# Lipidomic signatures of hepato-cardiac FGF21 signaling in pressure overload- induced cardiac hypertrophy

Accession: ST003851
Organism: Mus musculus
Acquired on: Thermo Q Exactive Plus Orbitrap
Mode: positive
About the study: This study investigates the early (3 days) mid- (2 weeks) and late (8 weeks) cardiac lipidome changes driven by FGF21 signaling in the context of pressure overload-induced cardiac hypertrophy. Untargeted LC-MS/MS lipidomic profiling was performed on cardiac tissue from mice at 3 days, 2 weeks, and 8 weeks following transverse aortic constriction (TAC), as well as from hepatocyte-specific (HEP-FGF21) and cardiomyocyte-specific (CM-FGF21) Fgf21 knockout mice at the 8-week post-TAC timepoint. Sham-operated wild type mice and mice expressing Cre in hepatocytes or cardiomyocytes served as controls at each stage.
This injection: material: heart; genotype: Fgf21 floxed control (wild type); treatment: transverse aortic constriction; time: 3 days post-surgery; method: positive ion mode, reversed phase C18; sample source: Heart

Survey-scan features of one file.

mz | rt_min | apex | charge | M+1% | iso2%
849.6477 | 10.28 | 8.5e4 | - | - | -
227.1751 | 10.28 | 8.5e4 | - | - | -
758.5299 | 10.28 | 8.3e4 | - | - | -
881.6556 | 10.28 | 6.8e4 | - | - | -
758.5458 | 10.31 | 2.8e5 | 1 | 33 | -
658.1179 | 10.31 | 2.5e5 | - | - | -
657.4497 | 10.31 | 2.4e5 | 1 | 45 | -
785.5883 | 10.31 | 2.1e5 | - | - | -
889.6508 | 10.31 | 1.1e5 | - | - | -
235.1689 | 10.31 | 7.3e4 | - | - | -
803.6271 | 10.31 | 7.0e4 | - | - | -
535.5275 | 10.32 | 2.4e5 | - | - | -
759.5356 | 10.32 | 1.1e5 | - | - | -
606.6708 | 10.32 | 1.1e5 | - | - | -
710.5721 | 10.32 | 1.0e5 | - | - | -
856.6532 | 10.32 | 9.5e4 | 1 | 67 | -
777.2648 | 10.32 | 9.0e4 | - | - | -
350.2168 | 10.32 | 6.9e4 | - | - | -
552.5348 | 10.34 | 1.1e6 | 1 | 33 | 7
870.6690 | 10.34 | 5.1e5 | - | - | -
829.6784 | 10.34 | 2.9e5 | 1 | 59 | -
726.5446 | 10.34 | 1.7e5 | - | - | -
493.3382 | 10.34 | 1.6e5 | - | - | -
596.5726 | 10.34 | 9.7e4 | - | - | -
580.4933 | 10.34 | 8.6e4 | - | - | -
878.6604 | 10.34 | 8.1e4 | - | - | -
782.5682 | 10.35 | 1.7e6 | 1 | 52 | -
657.7838 | 10.35 | 3.4e5 | - | - | -
225.1312 | 10.35 | 2.4e5 | - | - | -
985.6696 | 10.35 | 2.0e5 | 2 | 111 | -
832.6550 | 10.35 | 1.7e5 | - | - | -
493.5891 | 10.35 | 1.4e5 | - | - | -
653.6553 | 10.35 | 8.6e4 | - | - | -
272.1852 | 10.35 | 7.0e4 | - | - | -
183.0780 | 10.35 | 6.7e4 | - | - | -
534.5243 | 10.37 | 6.0e5 | - | - | -
502.3158 | 10.37 | 1.5e5 | - | - | -
639.6403 | 10.37 | 1.2e5 | - | - | -
610.5884 | 10.37 | 6.8e4 | - | - | -
194.1174 | 10.38 | 4.8e5 | - | - | -
638.6559 | 10.38 | 2.4e5 | 1 | 45 | -
815.5175 | 10.38 | 9.5e4 | - | - | -
872.6744 | 10.38 | 8.1e4 | - | - | -
852.6565 | 10.38 | 7.3e4 | - | - | -
893.6546 | 10.38 | 7.1e4 | - | - | -
482.2665 | 10.38 | 6.8e4 | - | - | -
770.6076 | 10.40 | 1.5e6 | 1 | 40 | 10
824.5571 | 10.40 | 1.6e5 | - | - | -
540.5350 | 10.40 | 1.3e5 | 1 | 44 | -
1175.8472 | 10.40 | 7.7e4 | - | - | -
170.1731 | 10.42 | 2.2e5 | - | - | -
743.5773 | 10.42 | 9.6e4 | - | - | -
665.5507 | 10.42 | 8.9e4 | - | - | -
816.5895 | 10.42 | 7.9e4 | - | - | -
845.6565 | 10.42 | 7.6e4 | - | - | -
778.6430 | 10.44 | 1.3e5 | - | - | -
893.6746 | 10.44 | 1.0e5 | - | - | -
1188.8593 | 10.44 | 6.7e4 | - | - | -
1087.7380 | 10.46 | 4.4e5 | 1 | 65 | 28
1145.7917 | 10.46 | 1.1e5 | - | - | -
1174.8430 | 10.46 | 8.7e4 | - | - | -
828.5514 | 10.47 | 4.8e5 | 1 | 41 | -
1109.7201 | 10.47 | 1.3e5 | 1 | 78 | -
957.6745 | 10.47 | 1.3e5 | 1 | 74 | -
584.5613 | 10.47 | 9.6e4 | - | - | -
1132.7988 | 10.47 | 8.7e4 | 1 | 87 | -
825.5598 | 10.47 | 7.8e4 | - | - | -
868.6534 | 10.47 | 7.6e4 | - | - | -
821.5268 | 10.49 | 8.9e4 | - | - | -
1237.8151 | 10.51 | 2.5e5 | 1 | 82 | 35
742.5739 | 10.51 | 2.1e5 | - | - | -
882.6692 | 10.51 | 1.4e5 | 1 | 49 | -
804.6599 | 10.53 | 3.5e5 | 1 | 48 | 16
328.1962 | 10.53 | 9.1e4 | - | - | -
1259.7970 | 10.53 | 8.5e4 | 1 | 69 | -
842.6047 | 10.53 | 7.7e4 | - | - | -
846.5983 | 10.57 | 2.7e5 | 1 | 52 | -
784.5611 | 10.57 | 8.0e4 | 1 | 61 | -
313.2733 | 10.59 | 2.4e5 | - | - | -
700.5880 | 10.61 | 3.1e5 | 1 | 46 | -
679.4703 | 10.61 | 3.1e5 | - | - | -
173.2011 | 10.61 | 1.9e5 | - | - | -
641.5145 | 10.61 | 9.6e4 | - | - | -
778.0608 | 10.61 | 8.2e4 | - | - | -
686.5726 | 10.62 | 9.4e5 | 1 | 48 | 10
663.4964 | 10.62 | 9.3e5 | 1 | 42 | 9
178.1225 | 10.62 | 2.5e5 | - | - | -
820.5234 | 10.62 | 1.7e5 | - | - | -
742.6358 | 10.62 | 1.2e5 | 1 | 58 | -
685.5516 | 10.62 | 9.6e4 | - | - | -
768.5886 | 10.64 | 9.7e5 | 1 | 49 | -
676.5283 | 10.65 | 4.8e5 | 1 | 42 | 10
856.5826 | 10.65 | 1.4e5 | 1 | 59 | -
195.1226 | 10.67 | 1.6e5 | - | - | -
371.2804 | 10.67 | 1.3e5 | 2 | 51 | -
211.1934 | 10.67 | 1.0e5 | - | - | -
793.6192 | 10.67 | 9.2e4 | - | - | -
850.6321 | 10.68 | 8.4e5 | 1 | 50 | -
768.6351 | 10.68 | 2.1e5 | 1 | 47 | -
698.5100 | 10.68 | 7.0e4 | - | - | -
741.5560 | 10.70 | 3.0e5 | 1 | 43 | 27
660.5580 | 10.70 | 2.0e5 | 1 | 45 | -
706.5387 | 10.70 | 9.4e4 | - | - | -
408.2588 | 10.71 | 7.3e4 | - | - | -
804.5529 | 10.73 | 6.7e4 | - | - | -
184.1807 | 10.74 | 2.1e5 | - | - | -
162.0759 | 10.74 | 1.7e5 | - | - | -
754.5757 | 10.77 | 7.6e5 | 1 | 46 | 11
225.2090 | 10.77 | 1.4e5 | - | - | -
822.5394 | 10.78 | 1.1e5 | 1 | 66 | -
800.5576 | 10.80 | 6.4e5 | 1 | 50 | -
865.6788 | 10.80 | 6.9e4 | - | - | -
781.6198 | 10.80 | 6.6e4 | - | - | -
820.5858 | 10.82 | 4.4e5 | 1 | 50 | -
689.5121 | 10.82 | 3.7e5 | 1 | 51 | 13
578.5511 | 10.82 | 2.3e5 | 1 | 34 | -
560.5404 | 10.82 | 1.2e5 | 1 | 39 | -
473.2646 | 10.82 | 1.1e5 | - | - | -
210.1963 | 10.84 | 1.8e5 | - | - | -
705.4861 | 10.84 | 1.5e5 | 1 | 48 | -
195.1226 | 10.84 | 1.5e5 | - | - | -
450.3059 | 10.84 | 7.1e4 | - | - | -
476.3214 | 10.84 | 7.0e4 | - | - | -
768.6511 | 10.85 | 8.5e4 | - | - | -
711.5676 | 10.87 | 1.5e5 | 1 | 47 | -
804.5915 | 10.87 | 1.4e5 | 1 | 65 | -
339.2889 | 10.87 | 1.2e5 | - | - | -
434.3109 | 10.87 | 7.2e4 | - | - | -
460.2901 | 10.87 | 6.6e4 | - | - | -
684.5571 | 10.88 | 1.7e6 | 1 | 44 | 5
712.5878 | 10.88 | 5.3e5 | 1 | 50 | 13
838.5332 | 10.88 | 2.4e5 | - | - | -
726.6036 | 10.88 | 2.3e5 | 1 | 49 | -
334.2217 | 10.88 | 1.1e5 | - | - | -
302.1957 | 10.88 | 8.7e4 | - | - | -
770.6062 | 10.90 | 1.3e6 | 1 | 47 | -
747.6379 | 10.90 | 1.8e5 | 1 | 52 | -
460.2686 | 10.90 | 1.7e5 | 1 | 34 | -
882.6781 | 10.90 | 1.5e5 | 1 | 37 | -
195.1225 | 10.91 | 1.6e5 | - | - | -
832.5267 | 10.91 | 1.4e5 | 1 | 58 | -
654.5553 | 10.91 | 9.0e4 | - | - | -
895.6902 | 10.93 | 1.9e5 | - | - | -
839.5366 | 10.93 | 1.3e5 | - | - | -
852.6207 | 10.93 | 8.0e4 | - | - | -
881.6741 | 10.94 | 2.7e5 | - | - | -
1496.1043 | 10.94 | 1.3e5 | 1 | 73 | -
320.2063 | 10.94 | 1.1e5 | - | - | -
832.6212 | 10.96 | 6.7e4 | - | - | -
724.5255 | 10.97 | 4.4e5 | 1 | 43 | -
732.5547 | 10.97 | 3.7e5 | 1 | 47 | -
352.2325 | 10.97 | 1.1e5 | - | - | -
629.5507 | 10.97 | 7.0e4 | - | - | -
478.3889 | 10.97 | 6.5e4 | - | - | -
780.5916 | 10.99 | 3.3e5 | 1 | 54 | -
738.5864 | 10.99 | 1.7e5 | 1 | 58 | -
789.6490 | 10.99 | 7.8e4 | - | - | -
822.6371 | 11.01 | 1.5e6 | 1 | 50 | 13
366.2481 | 11.01 | 1.2e5 | - | - | -
857.6749 | 11.01 | 1.0e5 | - | - | -
814.5342 | 11.01 | 8.3e4 | - | - | -
420.2952 | 11.01 | 8.1e4 | - | - | -
859.6719 | 11.01 | 6.6e4 | - | - | -
364.2324 | 11.03 | 1.4e5 | - | - | -
420.2588 | 11.04 | 9.1e4 | - | - | -
306.1906 | 11.04 | 7.4e4 | - | - | -
822.5969 | 11.06 | 1.7e5 | 1 | 50 | -
195.1226 | 11.06 | 1.6e5 | - | - | -
748.5655 | 11.06 | 8.6e4 | - | - | -
436.3419 | 11.06 | 8.3e4 | - | - | -
1454.0941 | 11.06 | 6.8e4 | 1 | 107 | -
422.2744 | 11.08 | 7.9e4 | - | - | -
460.3265 | 11.08 | 6.6e4 | - | - | -
652.5514 | 11.09 | 7.8e5 | 1 | 44 | -
839.6623 | 11.09 | 2.5e5 | 1 | 64 | -
853.6787 | 11.09 | 2.3e5 | 1 | 46 | -
858.6696 | 11.09 | 1.1e5 | - | - | -
790.5143 | 11.09 | 1.0e5 | 1 | 64 | -
796.5237 | 11.11 | 2.4e5 | 1 | 52 | -
502.2926 | 11.11 | 1.1e5 | - | - | -
611.5397 | 11.13 | 1.3e5 | 1 | 49 | -
184.0731 | 11.15 | 6.0e5 | - | - | -
484.2819 | 11.15 | 1.1e5 | - | - | -
860.6137 | 11.16 | 4.5e5 | 1 | 52 | -
876.5869 | 11.16 | 7.4e4 | - | - | -
896.6845 | 11.17 | 5.1e5 | 1 | 54 | 18
848.6513 | 11.17 | 1.4e5 | 1 | 59 | -
195.1225 | 11.18 | 1.6e5 | - | - | -
835.5876 | 11.18 | 1.1e5 | - | - | -
827.6366 | 11.18 | 8.9e4 | - | - | -
723.1762 | 11.20 | 7.3e4 | 3 | 133 | -
888.6466 | 11.22 | 7.1e5 | 1 | 57 | 18
186.1963 | 11.22 | 7.1e4 | - | - | -
817.6910 | 11.23 | 2.2e5 | - | - | -
184.0732 | 11.24 | 1.3e6 | 1 | 6 | -
684.2031 | 11.24 | 6.3e5 | 1 | 56 | 36
884.6132 | 11.24 | 3.0e5 | - | - | -
804.6259 | 11.24 | 1.5e5 | - | - | -
815.6242 | 11.24 | 7.8e4 | - | - | -
741.6286 | 11.24 | 7.1e4 | - | - | -
